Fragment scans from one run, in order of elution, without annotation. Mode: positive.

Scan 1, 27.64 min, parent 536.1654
> 149.0446/54%
> 167.0551/15%
> 221.0838/11%
> 223.0631/10%
> 225.0426/4%
> 239.0945/7%
> 281.0507/58%
> 299.0613/100%
> 326.9652/5%
> 341.0175/9%
> 344.9757/23%
> 359.0279/16%
> 415.0358/39%

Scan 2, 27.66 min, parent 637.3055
> 337.0231/7%
> 393.0855/15%
> 469.1162/4%
> 525.1788/39%
> 581.2407/100%
> 637.3010/13%

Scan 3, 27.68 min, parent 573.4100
> 101.0597/4%
> 109.1011/4%
> 133.0645/6%
> 133.0855/5%
> 135.0801/68%
> 163.0924/7%
> 173.0957/21%
> 187.0959/5%
> 187.1306/4%
> 191.1058/11%
> 229.1210/11%
> 238.2177/4%
> 285.1471/9%
> 305.1636/100%
> 309.2071/5%
> 325.1803/13%
> 371.1927/33%
> 475.2438/5%

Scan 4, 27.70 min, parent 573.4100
> 269.1858/25%
> 285.1498/15%
> 297.2132/7%
> 305.1496/59%
> 309.2429/14%
> 439.2296/100%
> 439.9695/13%
> 453.3173/7%
> 457.4044/11%
> 485.2628/7%
> 497.5309/9%
> 513.4642/8%
> 515.3721/17%
> 517.3553/10%
> 527.4505/8%
> 529.4347/7%
> 537.4329/7%
> 541.4313/12%
> 553.3410/32%
> 554.4959/14%
> 555.4697/67%
> 556.5141/38%

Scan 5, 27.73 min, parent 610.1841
> 149.0444/17%
> 167.0550/5%
> 221.0836/24%
> 239.0941/16%
> 281.0505/13%
> 285.0090/27%
> 299.0611/21%
> 309.2780/8%
> 310.2812/12%
> 344.9755/4%
> 355.0689/100%
> 400.9836/11%
> 415.0354/11%
> 418.9944/7%

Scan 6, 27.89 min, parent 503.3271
> 251.0902/11%
> 309.3397/42%
> 377.2823/100%
> 390.4225/5%
> 485.4656/7%

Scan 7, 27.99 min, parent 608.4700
> 309.3238/22%
> 590.8967/12%
> 591.5709/100%

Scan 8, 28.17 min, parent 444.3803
> 103.0386/15%
> 106.9862/9%
> 145.9000/9%
> 147.0625/9%
> 167.1151/8%
> 252.9905/9%
> 304.2630/35%
> 325.3295/43%
> 388.1927/14%
> 420.8065/8%
> 426.3395/22%
> 444.3869/100%

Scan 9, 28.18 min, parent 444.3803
> 253.2279/5%
> 272.3309/6%
> 313.2893/5%
> 325.4026/20%
> 359.2684/10%
> 367.3786/4%
> 382.2682/5%
> 384.3741/10%
> 385.4501/8%
> 386.3634/6%
> 387.3149/5%
> 388.4147/14%
> 398.3553/4%
> 399.7093/10%
> 402.4620/5%
> 408.4859/9%
> 409.3911/8%
> 412.4757/8%
> 416.0149/7%
> 426.4308/89%
> 427.3297/100%
> 436.1087/9%

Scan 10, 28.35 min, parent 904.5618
> 255.2135/25%
> 287.1411/8%
> 301.1760/10%
> 441.3871/17%
> 455.3964/20%
> 487.3305/43%
> 627.5347/11%
> 641.5031/38%
> 687.4395/100%
> 769.5913/11%
> 827.5996/28%

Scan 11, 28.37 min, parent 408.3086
> 220.1670/19%
> 221.1253/89%
> 222.1073/21%
> 248.1974/8%
> 249.1322/40%
> 250.1508/100%
> 250.7844/5%
> 266.1429/77%
> 267.1516/8%
> 294.1725/10%
> 334.4092/7%
> 362.3112/80%
> 363.2463/5%
> 389.3798/11%
> 390.3329/17%
> 391.2929/4%
> 406.3387/44%

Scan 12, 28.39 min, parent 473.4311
> 244.1190/9%
> 286.3109/5%
> 287.2328/5%
> 331.3436/5%
> 343.3655/5%
> 385.2810/6%
> 399.2949/5%
> 412.3581/5%
> 413.2534/7%
> 414.2640/7%
> 415.4308/11%
> 417.2579/79%
> 418.3016/7%
> 427.5017/11%
> 429.3656/6%
> 430.2074/4%
> 431.3364/6%
> 437.4442/7%
> 441.4235/9%
> 445.3982/7%
> 455.3765/100%
> 456.3373/50%

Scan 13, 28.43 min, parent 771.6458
> 385.1933/12%
> 493.3430/15%
> 551.5991/15%
> 585.4199/20%
> 630.8904/14%
> 673.6559/23%
> 677.8972/10%
> 684.6165/12%
> 686.2290/15%
> 692.6962/15%
> 693.5767/11%
> 698.4642/10%
> 699.5380/17%
> 711.8943/33%
> 712.9489/22%
> 713.6705/34%
> 728.2219/11%
> 739.6681/37%
> 753.6877/63%
> 754.7023/100%
> 762.1116/18%
> 762.9847/16%

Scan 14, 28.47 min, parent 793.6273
> 537.4443/16%
> 550.5309/10%
> 569.5289/13%
> 606.6538/12%
> 607.5562/16%
> 608.5989/51%
> 613.0612/12%
> 621.6379/10%
> 635.6019/10%
> 652.6281/20%
> 663.5043/13%
> 718.0443/12%
> 719.6925/17%
> 721.2328/11%
> 733.5127/22%
> 736.4879/12%
> 750.4508/14%
> 757.6477/21%
> 758.7271/14%
> 761.8245/20%
> 775.5878/100%
> 776.5487/16%

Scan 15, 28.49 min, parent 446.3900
> 95.0861/6%
> 106.8832/6%
> 123.0806/8%
> 149.0589/10%
> 176.9929/5%
> 189.1152/5%
> 215.9529/5%
> 297.2772/14%
> 345.2390/34%
> 346.2426/100%
> 355.0258/5%
> 355.2042/6%
> 390.2189/6%
> 395.1566/5%
> 416.3211/11%
> 428.3141/12%

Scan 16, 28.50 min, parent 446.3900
> 245.2363/6%
> 297.3725/5%
> 340.9192/4%
> 345.3737/13%
> 346.2712/21%
> 373.3333/4%
> 390.3041/5%
> 411.2564/5%
> 427.7682/8%
> 428.4165/41%
> 429.4969/36%
> 430.1582/100%
> 437.9334/11%

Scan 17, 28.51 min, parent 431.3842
> 98.9841/58%
> 208.9526/13%
> 210.9493/7%
> 311.2938/25%
> 312.2971/100%
> 361.0251/4%

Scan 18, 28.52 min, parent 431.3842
> 163.1320/7%
> 173.1092/23%
> 191.1293/8%
> 198.2086/5%
> 209.1209/15%
> 226.1795/6%
> 228.2660/16%
> 244.2080/86%
> 245.1692/5%
> 311.3261/49%
> 312.3318/100%
> 312.9998/8%
> 318.9484/26%
> 320.9435/53%
> 343.0580/14%
> 386.4290/6%
> 413.3846/24%

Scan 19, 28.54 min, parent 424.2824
> 237.1352/100%
> 265.1510/12%
> 266.1588/34%
> 282.1446/11%
> 310.1953/5%
> 378.3440/11%
> 405.4712/5%
> 406.3911/15%
> 407.3838/5%
> 422.3313/27%

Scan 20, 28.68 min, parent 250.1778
> 118.1339/15%
> 123.0843/9%
> 133.0898/100%
> 137.1275/13%
> 163.2026/14%
> 169.0983/4%
> 187.1732/18%
> 190.1264/14%
> 192.2205/15%
> 193.1248/12%
> 208.2384/24%
> 232.2084/47%
> 233.1567/30%

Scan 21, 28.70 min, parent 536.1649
> 149.0445/52%
> 167.0550/16%
> 221.0835/11%
> 223.0629/10%
> 239.0941/7%
> 281.0505/60%
> 299.0611/100%
> 326.9645/5%
> 341.0170/8%
> 344.9753/20%
> 359.0278/16%
> 415.0356/48%

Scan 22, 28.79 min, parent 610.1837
> 149.0445/48%
> 167.0550/14%
> 221.0836/49%
> 225.0421/7%
> 239.0941/29%
> 266.9984/13%
> 281.0506/27%
> 285.0090/100%
> 299.0612/48%
> 309.2779/4%
> 344.9754/16%
> 355.0690/80%
> 400.9838/25%
> 415.0355/8%
> 418.9945/18%

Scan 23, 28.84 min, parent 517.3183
> 103.0389/9%
> 251.0459/100%
> 311.2927/23%
> 377.1870/28%
> 391.2021/27%

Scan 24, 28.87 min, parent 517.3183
> 251.0923/17%
> 283.2419/5%
> 311.2676/32%
> 377.1729/83%
> 391.2613/100%
> 401.0848/9%
> 404.4828/5%
> 441.3470/6%
> 444.4806/9%
> 445.4011/5%
> 457.2917/11%
> 459.4821/16%
> 461.3966/20%
> 471.4219/7%
> 473.4685/4%
> 475.3766/6%
> 481.4821/8%
> 485.4038/13%
> 498.5152/6%
> 499.4635/69%
> 500.3551/17%
> 508.8586/11%

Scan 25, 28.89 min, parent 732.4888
> 111.0439/8%
> 115.0752/71%
> 129.0544/9%
> 183.1010/21%
> 184.0728/50%
> 201.1114/18%
> 201.1842/11%
> 255.1583/20%
> 255.2311/100%
> 315.1794/22%
> 455.3353/9%

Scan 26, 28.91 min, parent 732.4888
> 184.1508/13%
> 255.2279/93%
> 315.2242/46%
> 455.4063/98%
> 515.3496/100%
> 565.4647/4%
> 583.5092/5%
> 655.5223/77%
> 714.8601/9%
> 715.5950/21%

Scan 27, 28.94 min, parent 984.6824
> 199.0860/19%
> 227.1469/100%
> 228.0800/7%
> 255.1973/10%
> 331.3439/6%
> 337.3732/5%
> 459.3837/7%
> 503.4290/5%
> 531.4757/7%
> 949.6908/7%
> 966.9662/12%
> 967.8450/50%

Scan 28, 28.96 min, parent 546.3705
> 403.4777/7%
> 459.3954/23%
> 470.5555/5%
> 483.7567/5%
> 487.3635/27%
> 488.5157/8%
> 510.6552/7%
> 511.3581/8%
> 514.5783/6%
> 527.7595/14%
> 528.5471/62%
> 529.4743/100%
> 537.9916/7%

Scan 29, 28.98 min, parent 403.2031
> 291.1044/4%
> 347.2022/100%
> 385.3506/15%

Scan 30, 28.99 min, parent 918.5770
> 101.0595/20%
> 111.0438/11%
> 115.0751/37%
> 129.0543/9%
> 183.1009/18%
> 187.0958/13%
> 201.1113/17%
> 201.1841/10%
> 241.1427/14%
> 255.1583/17%
> 255.2310/100%
> 301.1636/22%
> 315.1794/9%
> 387.2006/5%
> 441.3195/8%
> 455.3350/8%

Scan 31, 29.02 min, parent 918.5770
> 255.1892/66%
> 301.1738/26%
> 315.1816/12%
> 441.3587/20%
> 455.3671/56%
> 501.3206/73%
> 629.4773/6%
> 641.5160/63%
> 655.5696/40%
> 701.4563/100%
> 769.5389/5%
> 783.6912/6%
> 831.7981/5%
> 841.6471/61%
> 901.6610/8%

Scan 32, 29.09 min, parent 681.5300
> 102.0674/10%
> 102.1279/8%
> 117.0913/7%
> 124.0806/9%
> 133.0857/72%
> 177.1119/14%
> 184.0732/13%
> 271.1143/4%
> 375.2513/8%
> 376.2601/20%
> 384.2274/5%
> 426.3041/7%
> 510.3676/100%
> 594.4250/81%

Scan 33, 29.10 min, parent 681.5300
> 546.8485/5%
> 547.5323/5%
> 594.4971/100%
> 621.5067/4%
> 663.6179/9%
> 673.2195/41%

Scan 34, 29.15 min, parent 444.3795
> 215.9931/8%
> 273.3443/8%
> 285.3350/6%
> 306.2708/6%
> 311.3873/9%
> 317.2768/5%
> 332.2615/6%
> 339.1948/5%
> 341.2262/5%
> 344.3466/8%
> 371.3798/6%
> 374.3410/6%
> 380.4563/6%
> 381.3217/9%
> 384.2995/27%
> 400.2867/5%
> 403.3994/13%
> 408.4446/16%
> 409.3964/15%
> 414.3623/4%
> 426.3378/100%
> 427.4060/100%

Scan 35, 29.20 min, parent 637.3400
> 133.0857/7%
> 177.1117/3%
> 297.1246/2%
> 353.1871/33%
> 525.1609/3%
> 525.2242/6%
> 581.2142/8%
> 581.2852/47%
> 637.3423/100%

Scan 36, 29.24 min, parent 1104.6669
> 255.1818/44%
> 287.2044/5%
> 301.1692/22%
> 441.4305/27%
> 455.3729/26%
> 487.2844/40%
> 501.3457/28%
> 627.4750/20%
> 641.4471/48%
> 655.5981/12%
> 687.4014/91%
> 701.5640/13%
> 769.6195/8%
> 815.5043/10%
> 827.5804/35%
> 841.6646/62%
> 887.5736/100%
> 955.5741/6%
> 969.7697/12%
> 1027.7446/56%
> 1068.9116/4%
> 1087.6470/4%

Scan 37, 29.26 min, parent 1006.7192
> 273.2084/33%
> 277.2303/87%
> 291.2268/68%
> 295.2043/66%
> 333.2482/31%
> 351.3181/44%
> 369.3203/25%
> 503.4814/31%
> 515.5422/44%
> 517.4166/22%
> 531.4606/26%
> 535.5044/42%
> 549.4199/40%
> 623.4680/36%
> 627.6130/45%
> 641.6195/100%
> 645.6522/48%
> 659.6382/54%
> 825.6934/25%
> 917.8491/32%
> 988.8262/33%
> 989.8223/54%

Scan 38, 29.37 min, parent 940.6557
> 199.1138/38%
> 227.1537/100%
> 255.2593/4%
> 459.3626/4%
> 487.4414/6%
> 531.4940/5%
> 566.1885/12%
> 856.6014/4%
> 923.1425/19%
> 923.7666/31%
> 940.6617/16%

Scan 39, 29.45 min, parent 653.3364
> 171.1376/12%
> 172.1410/3%
> 199.1686/1%
> 227.2001/11%
> 228.2036/4%
> 255.0772/1%
> 311.1403/1%
> 337.1917/1%
> 353.1862/1%
> 367.2028/2%
> 385.2130/1%
> 447.1699/1%
> 597.2730/8%
> 621.3101/1%
> 653.3350/100%

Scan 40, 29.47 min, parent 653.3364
> 171.1454/20%
> 227.2415/41%
> 228.2435/10%
> 367.2608/5%
> 447.2567/7%
> 582.0338/5%
> 594.5826/10%
> 595.5887/8%
> 597.3953/100%
> 598.3226/5%
> 621.4196/10%
> 635.5847/13%
> 636.5956/7%

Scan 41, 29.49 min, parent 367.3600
> 109.1505/7%
> 123.0883/8%
> 125.1306/4%
> 137.0943/6%
> 151.1877/13%
> 165.1335/10%
> 191.2113/4%
> 193.1847/7%
> 207.2345/9%
> 225.2382/6%
> 233.2788/6%
> 247.3047/4%
> 307.2493/8%
> 309.3833/5%
> 311.3145/5%
> 331.3720/23%
> 335.3808/4%
> 337.3306/4%
> 349.3496/100%

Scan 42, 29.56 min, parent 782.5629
> 311.3111/20%
> 723.5521/11%
> 764.6205/5%
> 765.6605/100%

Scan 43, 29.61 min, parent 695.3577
> 425.3734/10%
> 461.1393/10%
> 559.8537/13%
> 563.5887/12%
> 571.6716/13%
> 593.6400/20%
> 594.6482/19%
> 597.6087/19%
> 617.6370/13%
> 619.1383/19%
> 621.5837/18%
> 635.7054/34%
> 636.7565/20%
> 637.4984/100%
> 638.4438/11%
> 659.6896/16%
> 663.6375/10%
> 667.9532/14%
> 676.6409/26%
> 677.6305/76%
> 678.6701/13%
> 687.1800/12%

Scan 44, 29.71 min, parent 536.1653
> 149.0446/50%
> 167.0552/14%
> 221.0838/9%
> 223.0630/10%
> 239.0943/6%
> 281.0508/59%
> 299.0613/100%
> 326.9652/5%
> 341.0173/8%
> 344.9756/19%
> 359.0280/15%
> 415.0357/44%

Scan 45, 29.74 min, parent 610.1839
> 149.0445/15%
> 167.0550/5%
> 221.0836/25%
> 239.0942/17%
> 266.9984/4%
> 281.0505/13%
> 285.0090/25%
> 299.0611/21%
> 344.9755/5%
> 355.0689/100%
> 400.9838/9%
> 415.0355/10%
> 418.9942/7%

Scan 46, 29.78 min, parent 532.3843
> 269.2150/100%
> 287.1395/20%
> 420.3600/18%
> 455.3502/13%
> 476.3494/5%
> 514.5974/15%
> 515.3867/37%

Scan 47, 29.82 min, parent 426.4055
> 144.0191/4%
> 239.2846/4%
> 267.2289/6%
> 268.2523/15%
> 304.2046/4%
> 323.3736/7%
> 324.2311/30%
> 341.2224/4%
> 352.3494/6%
> 366.2991/7%
> 367.1917/8%
> 368.2888/5%
> 369.3112/8%
> 370.2901/28%
> 382.3936/14%
> 390.4284/5%
> 391.3743/7%
> 394.3317/5%
> 398.4788/9%
> 408.3700/82%
> 409.3129/70%
> 426.4098/100%

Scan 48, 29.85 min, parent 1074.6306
> 549.4841/21%
> 833.6256/100%
> 834.5955/10%
> 841.6619/6%
> 853.2629/6%
> 856.5618/7%
> 860.7111/7%
> 920.9055/6%
> 972.8636/6%
> 973.7417/6%
> 987.7869/8%
> 993.9536/11%
> 1011.5829/8%
> 1015.3743/14%
> 1016.7874/9%
> 1031.0353/7%
> 1039.0029/10%
> 1039.8055/22%
> 1056.4530/18%
> 1057.5312/21%
> 1060.0590/13%
> 1064.3661/12%

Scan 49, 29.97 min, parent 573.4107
> 277.2632/8%
> 297.3591/9%
> 373.2791/10%
> 384.4399/9%
> 443.4175/7%
> 461.4977/9%
> 485.4318/8%
> 489.3145/8%
> 499.4530/12%
> 513.4787/30%
> 515.3943/45%
> 516.3910/6%
> 537.2216/8%
> 538.1617/25%
> 541.4524/11%
> 543.5941/8%
> 544.9974/8%
> 554.8332/24%
> 555.5060/100%
> 556.3611/54%
> 557.5056/15%
> 564.4421/45%

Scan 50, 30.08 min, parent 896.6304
> 199.1498/53%
> 227.1525/100%
> 227.7658/5%
> 459.3882/7%
> 487.3720/5%
> 711.7731/5%
> 809.5686/5%
> 878.6748/9%
> 879.6671/44%
> 896.6305/5%

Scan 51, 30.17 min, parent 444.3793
> 188.1382/10%
> 223.2256/40%
> 230.0256/15%
> 237.2293/12%
> 256.0389/14%
> 260.2700/13%
> 285.3455/17%
> 286.3340/14%
> 300.3655/38%
> 311.3775/88%
> 313.3690/9%
> 318.3265/27%
> 343.4236/11%
> 356.3962/24%
> 384.3711/40%
> 385.2738/9%
> 386.4571/15%
> 388.3408/58%
> 396.4132/11%
> 403.2598/14%
> 427.3877/100%
> 428.4326/16%

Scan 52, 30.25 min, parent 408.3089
> 123.1230/8%
> 135.9772/15%
> 163.1824/9%
> 220.1575/32%
> 221.1444/71%
> 222.1746/25%
> 248.2283/9%
> 249.1748/47%
> 250.2571/80%
> 266.1939/59%
> 273.3181/12%
> 294.1764/26%
> 295.3174/8%
> 324.2508/7%
> 334.3689/13%
> 348.3471/8%
> 350.3054/7%
> 362.3390/70%
> 376.4275/10%
> 389.4151/30%
> 390.3995/100%
> 391.3238/37%

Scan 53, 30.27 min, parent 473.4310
> 174.0716/6%
> 237.2179/4%
> 267.1882/4%
> 273.1799/4%
> 341.3056/4%
> 342.3849/4%
> 347.2398/4%
> 385.1790/4%
> 389.3964/4%
> 399.2799/4%
> 413.3850/12%
> 414.5010/5%
> 415.4642/8%
> 417.3369/30%
> 427.4971/7%
> 429.4409/4%
> 437.4406/7%
> 438.4197/8%
> 441.3445/4%
> 455.4229/66%
> 456.4554/26%
> 473.4244/100%

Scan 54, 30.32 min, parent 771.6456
> 439.3424/12%
> 487.4843/19%
> 626.8051/14%
> 635.2430/12%
> 641.5264/32%
> 647.6606/17%
> 651.5049/16%
> 667.4998/16%
> 673.6614/23%
> 686.3489/13%
> 692.8182/13%
> 697.4882/14%
> 711.7385/43%
> 712.5930/27%
> 713.6241/30%
> 723.5536/15%
> 736.5388/15%
> 739.6154/16%
> 740.5210/13%
> 753.6281/100%
> 754.6858/50%
> 762.4257/29%

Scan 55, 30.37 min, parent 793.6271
> 309.1783/15%
> 387.3642/14%
> 392.4391/17%
> 393.2811/15%
> 427.4335/16%
> 606.7205/62%
> 607.6587/27%
> 608.6603/56%
> 635.2653/11%
> 651.1000/12%
> 663.2943/13%
> 663.9027/24%
> 677.7094/16%
> 717.8212/15%
> 734.0862/31%
> 735.6089/17%
> 749.7599/16%
> 755.5994/27%
> 759.5580/16%
> 761.6963/28%
> 775.6328/100%
> 776.4235/14%

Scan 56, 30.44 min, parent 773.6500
> 184.1903/26%
> 388.3300/21%
> 582.4625/40%
> 643.7310/19%
> 649.7296/25%
> 661.7300/25%
> 673.8550/20%
> 686.7098/20%
> 692.6261/34%
> 699.6609/23%
> 713.4364/55%
> 714.6528/34%
> 715.5935/34%
> 727.7875/22%
> 729.6772/22%
> 737.5852/30%
> 741.8026/37%
> 742.9337/29%
> 747.0034/18%
> 755.6677/100%
> 756.6400/44%
> 765.4991/27%

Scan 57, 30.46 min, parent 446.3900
> 244.2319/4%
> 312.3168/6%
> 320.2846/6%
> 373.2559/15%
> 414.4066/7%
> 428.3512/28%
> 429.3529/40%
> 430.1684/100%

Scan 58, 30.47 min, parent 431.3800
> 98.9841/100%
> 208.9526/16%
> 210.9495/8%
> 312.2973/13%
> 361.0251/6%

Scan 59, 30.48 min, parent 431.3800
> 163.1252/9%
> 173.1285/16%
> 175.2243/4%
> 193.1853/7%
> 198.1851/10%
> 209.0812/16%
> 211.0831/7%
> 226.1883/7%
> 227.2103/14%
> 228.2448/41%
> 229.2658/5%
> 243.0422/4%
> 244.1907/100%
> 312.3666/9%
> 318.9979/28%
> 320.9755/55%
> 343.1486/14%
> 413.3916/28%

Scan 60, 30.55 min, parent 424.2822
> 140.1431/100%
> 141.1464/12%
> 377.3520/56%

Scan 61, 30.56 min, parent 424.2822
> 140.0751/31%
> 141.0734/5%
> 236.2021/8%
> 237.1328/100%
> 238.0055/4%
> 265.1830/18%
> 266.1546/24%
> 282.0991/10%
> 310.2059/14%
> 377.3999/56%
> 378.3457/23%
> 405.4302/8%
> 406.4107/32%
> 407.3743/10%

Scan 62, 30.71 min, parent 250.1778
> 118.1063/15%
> 123.8622/7%
> 132.1352/57%
> 133.1169/100%
> 134.0134/9%
> 137.1199/9%
> 150.1259/8%
> 164.0629/8%
> 177.0276/4%
> 186.1630/5%
> 187.1387/14%
> 204.2448/6%
> 204.9318/6%
> 206.1571/6%
> 208.1289/13%
> 215.1048/7%
> 231.0634/10%
> 232.1225/59%
> 233.1544/37%

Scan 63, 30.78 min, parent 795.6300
> 184.1122/17%
> 353.0900/12%
> 468.1551/16%
> 509.5113/13%
> 511.3551/21%
> 517.7314/13%
> 577.4591/12%
> 591.6709/13%
> 609.4741/13%
> 662.0281/15%
> 697.7549/12%
> 708.2001/11%
> 721.6073/16%
> 735.7462/24%
> 737.5983/26%
> 739.5300/11%
> 750.7054/18%
> 759.7408/12%
> 760.6499/16%
> 761.3948/16%
> 777.6080/100%
> 778.5807/45%

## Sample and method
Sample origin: Homo sapiens
Mass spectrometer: LTQ Orbitrap Velos
Preparation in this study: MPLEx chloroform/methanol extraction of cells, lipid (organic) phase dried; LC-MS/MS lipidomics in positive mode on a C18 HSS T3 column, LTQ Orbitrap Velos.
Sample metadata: material: primary lung fibroblasts; method: lipidomics LC-MS/MS, HSST3 column, positive mode; time: 12 h; treatment: icMERS-CoV infection
Study: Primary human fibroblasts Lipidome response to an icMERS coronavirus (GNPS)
